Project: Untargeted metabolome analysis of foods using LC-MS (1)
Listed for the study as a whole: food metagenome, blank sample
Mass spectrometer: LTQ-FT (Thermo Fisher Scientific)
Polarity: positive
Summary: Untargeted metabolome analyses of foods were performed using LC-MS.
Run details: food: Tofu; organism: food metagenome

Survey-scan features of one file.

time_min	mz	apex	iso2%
59.26	690.583	2.7e4	-
59.26	613.853	2.6e4	-
59.30	687.323	8.7e4	-
59.30	1172.568	3.7e4	-
59.30	631.385	3.7e4	-
59.30	1111.537	3.6e4	-
59.30	1435.643	2.8e4	-
59.30	795.455	2.7e4	-
59.30	935.503	2.5e4	16
59.30	473.363	2.4e4	-
59.30	525.161	2.2e4	-
59.37	665.310	6.1e4	-
59.37	955.493	4.7e4	-
59.48	543.280	6.0e4	-
59.52	1091.566	3.0e4	18
59.56	1379.652	4.7e4	30
59.67	331.101	1.0e5	-
59.71	738.306	4.2e4	-
59.71	746.291	3.9e4	-
59.75	394.625	4.4e4	-
59.75	721.334	3.6e4	-
59.75	575.251	2.8e4	-
59.79	977.417	8.3e4	-
59.79	1439.914	4.7e4	-
59.79	937.518	4.6e4	-
59.79	613.846	4.6e4	-
59.79	976.430	3.6e4	-
59.79	394.610	3.5e4	-
59.79	552.461	2.9e4	-
59.79	971.740	2.7e4	-
59.79	271.081	2.5e4	-
59.82	1438.270	6.9e4	-
59.82	1110.570	5.9e4	-
59.82	424.985	5.5e4	-
59.82	519.210	5.1e4	-
59.82	613.689	3.6e4	-
59.82	976.728	3.1e4	-
59.82	1455.965	2.8e4	-
59.82	561.632	2.5e4	-
59.82	289.092	2.5e4	-
59.82	519.585	2.5e4	-
59.82	520.336	2.4e4	-
59.82	368.323	2.3e4	-
59.82	394.619	2.2e4	-
59.82	957.491	2.2e4	-
59.86	750.201	8.4e4	-
59.86	613.835	8.3e4	-
59.86	562.950	8.2e4	-
59.86	747.085	6.4e4	-
59.86	789.211	6.4e4	-
59.86	677.019	6.2e4	-
59.86	560.319	6.1e4	-
59.86	552.452	6.0e4	-
59.86	1438.769	5.9e4	-
59.86	516.971	5.8e4	-
59.86	1120.607	5.6e4	-
59.86	1437.477	5.3e4	-
59.86	847.063	5.0e4	-
59.86	719.806	5.0e4	-
59.86	610.564	5.0e4	-
59.86	1124.107	4.6e4	-
59.86	846.067	4.4e4	-
59.86	839.160	4.3e4	-
59.86	424.969	4.2e4	-
59.86	482.099	3.9e4	-
59.86	841.121	3.4e4	-
59.86	1187.585	3.3e4	-
59.86	480.490	3.0e4	-
59.86	518.088	2.5e4	-
59.86	1129.401	2.3e4	-
59.86	840.140	2.3e4	-
59.86	480.169	2.2e4	-
59.90	690.594	1.0e5	-
59.90	614.737	9.0e4	-
59.90	612.644	8.7e4	-
59.90	613.872	7.9e4	-
59.90	517.715	7.5e4	-
59.90	959.673	7.4e4	-
59.90	552.482	6.9e4	-
59.90	748.640	6.8e4	-
59.90	675.747	5.4e4	-
59.90	424.993	4.9e4	-
59.90	977.749	4.8e4	-
59.90	481.132	4.7e4	-
59.90	673.218	4.5e4	-
59.90	971.423	4.4e4	-
59.90	845.073	4.3e4	-
59.90	938.521	4.2e4	-
59.90	671.960	4.1e4	-
59.90	502.255	4.0e4	-
59.90	615.790	3.8e4	-
59.90	518.835	3.8e4	-
59.90	674.480	3.8e4	-
59.90	1343.873	3.7e4	-
59.90	1125.867	3.6e4	-
59.90	483.070	3.6e4	-
59.90	966.116	3.4e4	-
59.90	483.720	3.4e4	-
59.90	1437.421	3.1e4	-
59.90	560.756	2.9e4	-
